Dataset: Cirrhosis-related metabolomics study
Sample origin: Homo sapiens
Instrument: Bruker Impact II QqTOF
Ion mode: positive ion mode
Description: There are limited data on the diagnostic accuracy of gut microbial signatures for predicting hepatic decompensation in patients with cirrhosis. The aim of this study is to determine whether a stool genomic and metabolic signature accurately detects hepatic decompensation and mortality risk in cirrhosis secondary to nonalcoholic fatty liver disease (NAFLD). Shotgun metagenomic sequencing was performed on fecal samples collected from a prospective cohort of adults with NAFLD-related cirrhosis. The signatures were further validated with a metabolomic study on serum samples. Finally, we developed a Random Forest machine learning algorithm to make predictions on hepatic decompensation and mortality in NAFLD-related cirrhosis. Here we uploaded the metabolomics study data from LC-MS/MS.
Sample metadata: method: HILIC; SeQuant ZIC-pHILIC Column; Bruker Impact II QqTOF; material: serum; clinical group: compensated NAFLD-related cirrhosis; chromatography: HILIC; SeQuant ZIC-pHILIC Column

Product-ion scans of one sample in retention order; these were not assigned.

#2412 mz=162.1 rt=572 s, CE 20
**major (> 30 %)** 162.1, 103.0
**moderate (10–30 %)** 85.0, 102.1
**minor (≤ 10 %)** 123.0, 104.0, 160.1, 95.1, 119.1, 101.1, 86.0, 103.1, 147.1, 105.0

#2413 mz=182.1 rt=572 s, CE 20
**major (> 30 %)** 136.1, 91.1, 123.0, 119.1
**moderate (10–30 %)** 165.1, 95.1, 147.0
**minor (≤ 10 %)** 137.1, 107.1, 92.1, 124.1, 120.1, 118.1, 166.1, 109.1, 105.0, 103.1, 182.1

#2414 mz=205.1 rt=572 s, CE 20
**major (> 30 %)** 85.0, 146.1, 188.1, 118.1
**moderate (10–30 %)** 144.1, 132.1
**minor (≤ 10 %)** 143.1, 159.1, 145.1, 189.1, 142.1, 86.0, 170.1, 147.1, 130.1, 115.1, 117.1, 144.1

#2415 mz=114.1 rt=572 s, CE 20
**major (> 30 %)** 114.1
**moderate (10–30 %)** 86.1
**minor (≤ 10 %)** 72.1, 72.0, 70.1, 87.1, 99.0

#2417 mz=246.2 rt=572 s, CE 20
**major (> 30 %)** 246.2
**moderate (10–30 %)** 88.1, 228.2, 70.1, 106.1, 81.1
**minor (≤ 10 %)** 102.1, 85.0, 67.1, 124.1, 229.2, 69.1, 184.2, 202.2, 86.1, 114.1, 95.1, 89.1

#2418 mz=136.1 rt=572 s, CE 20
**major (> 30 %)** 91.1
**moderate (10–30 %)** 136.1, 119.1, 107.1
**minor (≤ 10 %)** 65.0, 92.1, 94.0, 118.1, 109.1, 117.1, 79.1, 136.1, 109.1, 108.1, 94.1

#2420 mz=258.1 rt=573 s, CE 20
**major (> 30 %)** 104.1, 125.0
**moderate (10–30 %)** 258.1, 86.1, 184.1
**minor (≤ 10 %)** 88.1, 105.1, 242.2, 106.1, 166.1, 99.0, 70.1, 69.1, 85.0, 81.1, 71.1, 95.1, 102.1

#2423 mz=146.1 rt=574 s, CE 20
**major (> 30 %)** 87.0, 146.1
**moderate (10–30 %)** 91.1, 118.1, 85.0
**minor (≤ 10 %)** 144.1, 119.1, 122.0, 117.1, 144.1, 97.0, 69.0, 132.0, 146.1, 81.0, 64.9, 84.1

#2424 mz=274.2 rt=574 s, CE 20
**major (> 30 %)** 274.2, 162.1
**moderate (10–30 %)** 88.1, 256.2, 106.1, 70.1, 274.3
**minor (≤ 10 %)** 102.1, 95.1, 163.1, 69.1, 81.1, 257.2, 67.1, 103.0, 272.2, 83.1, 109.1

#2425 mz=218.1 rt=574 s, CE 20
**major (> 30 %)** 85.0
**moderate (10–30 %)** 218.2, 143.1, 218.1, 106.1, 88.1
**minor (≤ 10 %)** 159.1, 162.1, 194.0, 84.1, 114.1, 69.1, 204.0

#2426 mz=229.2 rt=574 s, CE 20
**major (> 30 %)** 114.1
**minor (≤ 10 %)** 229.2, 115.1, 70.1, 142.1, 88.1, 86.1, 85.0, 214.2, 67.1, 100.1, 72.1

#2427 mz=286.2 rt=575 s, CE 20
**major (> 30 %)** 104.1, 85.0, 286.2, 194.0, 284.3, 88.1, 286.2
**moderate (10–30 %)** 270.2, 106.1, 204.0, 87.0, 70.1, 228.2, 102.1
**minor (≤ 10 %)** 95.1, 81.1, 227.1, 86.1

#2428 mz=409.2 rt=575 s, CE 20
**major (> 30 %)** 298.4, 188.1, 205.1
**moderate (10–30 %)** 299.4

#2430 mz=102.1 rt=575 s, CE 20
**major (> 30 %)** 102.1
**minor (≤ 10 %)** 74.1

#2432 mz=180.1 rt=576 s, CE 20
**major (> 30 %)** 91.1, 136.1, 85.0, 119.1, 123.0
**moderate (10–30 %)** 95.1, 165.1, 69.0, 178.1, 97.0, 147.1, 127.0
**minor (≤ 10 %)** 92.1, 137.1, 120.1, 81.0, 107.1, 144.1

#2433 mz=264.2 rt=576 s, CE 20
**major (> 30 %)** 246.2, 264.2, 228.2
**moderate (10–30 %)** 88.1, 132.1, 106.1, 247.2, 70.1, 81.1
**minor (≤ 10 %)** 102.1, 229.2, 262.2, 67.1, 90.1, 202.2

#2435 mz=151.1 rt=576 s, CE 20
**major (> 30 %)** 76.1

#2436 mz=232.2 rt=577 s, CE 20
**major (> 30 %)** 232.2
**moderate (10–30 %)** 118.1, 70.1, 88.1

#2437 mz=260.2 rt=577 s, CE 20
**major (> 30 %)** 104.1, 132.1, 125.0
**moderate (10–30 %)** 86.1, 258.1, 184.1
**minor (≤ 10 %)** 105.1, 90.1, 260.2, 99.0, 88.1, 71.1, 166.1, 87.1

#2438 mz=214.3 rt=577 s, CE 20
**major (> 30 %)** 102.1, 214.3, 104.1, 212.1

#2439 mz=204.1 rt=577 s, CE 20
**major (> 30 %)** 85.0, 188.1, 146.1, 118.1
**moderate (10–30 %)** 144.1, 204.1, 123.1, 132.1, 104.1
**minor (≤ 10 %)** 159.1, 143.1, 95.1, 145.1, 189.1, 86.0, 142.1, 115.1, 147.1

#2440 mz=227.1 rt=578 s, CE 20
**major (> 30 %)** 114.1

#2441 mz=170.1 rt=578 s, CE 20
**major (> 30 %)** 111.1, 70.1, 68.1

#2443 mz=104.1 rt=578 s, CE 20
**major (> 30 %)** 104.1

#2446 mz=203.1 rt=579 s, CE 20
**major (> 30 %)** 146.1, 188.1, 85.0, 104.1, 118.1, 123.1, 95.1
**moderate (10–30 %)** 144.1, 132.1

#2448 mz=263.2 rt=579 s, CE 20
**major (> 30 %)** 132.1
**moderate (10–30 %)** 104.1, 90.1

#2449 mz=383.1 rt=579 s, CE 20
**major (> 30 %)** 203.1
**minor (≤ 10 %)** 188.1

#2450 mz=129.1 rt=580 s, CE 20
**major (> 30 %)** 90.1
**moderate (10–30 %)** 86.1, 68.1, 83.1, 87.1
**minor (≤ 10 %)** 86.1, 114.1

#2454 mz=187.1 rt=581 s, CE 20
**major (> 30 %)** 118.1

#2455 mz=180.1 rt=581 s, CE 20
**major (> 30 %)** 136.1, 104.1, 91.1, 123.0, 85.0, 119.1, 69.0

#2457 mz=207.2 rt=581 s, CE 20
**major (> 30 %)** 104.1
**minor (≤ 10 %)** 105.1

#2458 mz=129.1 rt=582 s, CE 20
**major (> 30 %)** 90.1, 86.1
**moderate (10–30 %)** 83.1, 68.1
**minor (≤ 10 %)** 87.1, 86.1

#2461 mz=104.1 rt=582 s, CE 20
**major (> 30 %)** 104.1

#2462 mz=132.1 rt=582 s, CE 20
**major (> 30 %)** 90.1, 132.1, 86.1
**moderate (10–30 %)** 68.1
**minor (≤ 10 %)** 86.1, 87.1, 114.1, 91.1

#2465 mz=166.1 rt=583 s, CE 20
**major (> 30 %)** 74.0, 120.1
**moderate (10–30 %)** 102.1, 95.1

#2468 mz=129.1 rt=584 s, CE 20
**major (> 30 %)** 90.1, 83.1
**moderate (10–30 %)** 86.1, 68.1
**minor (≤ 10 %)** 129.1, 87.1, 86.1, 114.1

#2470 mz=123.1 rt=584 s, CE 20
**major (> 30 %)** 122.1

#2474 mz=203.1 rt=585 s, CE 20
**major (> 30 %)** 123.1, 95.1, 85.0, 151.1
**moderate (10–30 %)** 79.1, 188.1, 81.1, 146.1, 105.1, 169.1, 141.1, 118.1, 203.1

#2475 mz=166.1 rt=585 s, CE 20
**major (> 30 %)** 74.0
**moderate (10–30 %)** 102.1, 75.0
**minor (≤ 10 %)** 149.0, 120.1, 74.1, 166.1

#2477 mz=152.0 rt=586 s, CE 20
**major (> 30 %)** 88.0

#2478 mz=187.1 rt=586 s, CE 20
**major (> 30 %)** 132.1, 123.1

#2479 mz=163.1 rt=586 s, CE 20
**major (> 30 %)** 74.0, 103.0
**moderate (10–30 %)** 85.0, 102.1, 102.1, 75.0, 163.1

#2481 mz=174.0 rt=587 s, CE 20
**major (> 30 %)** 118.1

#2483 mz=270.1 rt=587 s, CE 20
**major (> 30 %)** 90.1
**minor (≤ 10 %)** 91.1

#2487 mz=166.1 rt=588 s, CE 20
**major (> 30 %)** 74.0
**moderate (10–30 %)** 102.1, 75.0
**minor (≤ 10 %)** 149.0, 74.1, 120.1, 166.1, 123.1, 95.1

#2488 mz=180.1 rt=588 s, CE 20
**major (> 30 %)** 90.1, 85.0
**moderate (10–30 %)** 69.0, 136.1

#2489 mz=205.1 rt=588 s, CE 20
**major (> 30 %)** 123.1, 95.1
**moderate (10–30 %)** 81.1, 85.0, 151.1, 169.1, 105.1, 79.1, 188.1, 141.1
**minor (≤ 10 %)** 187.1, 118.1, 124.1, 146.1

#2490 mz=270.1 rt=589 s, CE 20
**major (> 30 %)** 90.1
**minor (≤ 10 %)** 91.1

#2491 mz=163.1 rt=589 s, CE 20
**major (> 30 %)** 74.0
**moderate (10–30 %)** 102.1, 103.0, 85.0, 75.0, 102.1, 149.0

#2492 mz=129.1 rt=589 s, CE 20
**major (> 30 %)** 83.1, 90.1, 86.1, 68.1
**moderate (10–30 %)** 129.1

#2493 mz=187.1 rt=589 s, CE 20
**major (> 30 %)** 123.1, 95.1, 84.1

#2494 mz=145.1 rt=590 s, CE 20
**major (> 30 %)** 85.0, 97.0, 87.0, 69.0
**moderate (10–30 %)** 81.0

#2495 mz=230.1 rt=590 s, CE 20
**major (> 30 %)** 127.0, 186.1

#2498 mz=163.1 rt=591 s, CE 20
**major (> 30 %)** 74.0
**moderate (10–30 %)** 102.1, 102.1, 103.0, 85.0, 120.1, 75.0
**minor (≤ 10 %)** 149.0, 69.0

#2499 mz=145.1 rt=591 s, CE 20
**major (> 30 %)** 85.0, 97.0, 69.0, 87.0

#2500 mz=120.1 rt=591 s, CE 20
**major (> 30 %)** 72.1

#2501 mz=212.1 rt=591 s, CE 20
**major (> 30 %)** 212.1
**moderate (10–30 %)** 90.1, 123.0, 72.1

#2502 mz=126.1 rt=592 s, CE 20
**major (> 30 %)** 83.1, 126.1, 69.0
**moderate (10–30 %)** 81.0

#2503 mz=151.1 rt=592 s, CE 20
**major (> 30 %)** 88.0, 123.1, 90.1

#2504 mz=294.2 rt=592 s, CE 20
**major (> 30 %)** 90.1, 187.1, 169.1, 123.1
**moderate (10–30 %)** 151.1, 276.2
**minor (≤ 10 %)** 116.1, 205.1, 230.1, 141.1, 95.1, 258.1, 170.1, 188.1
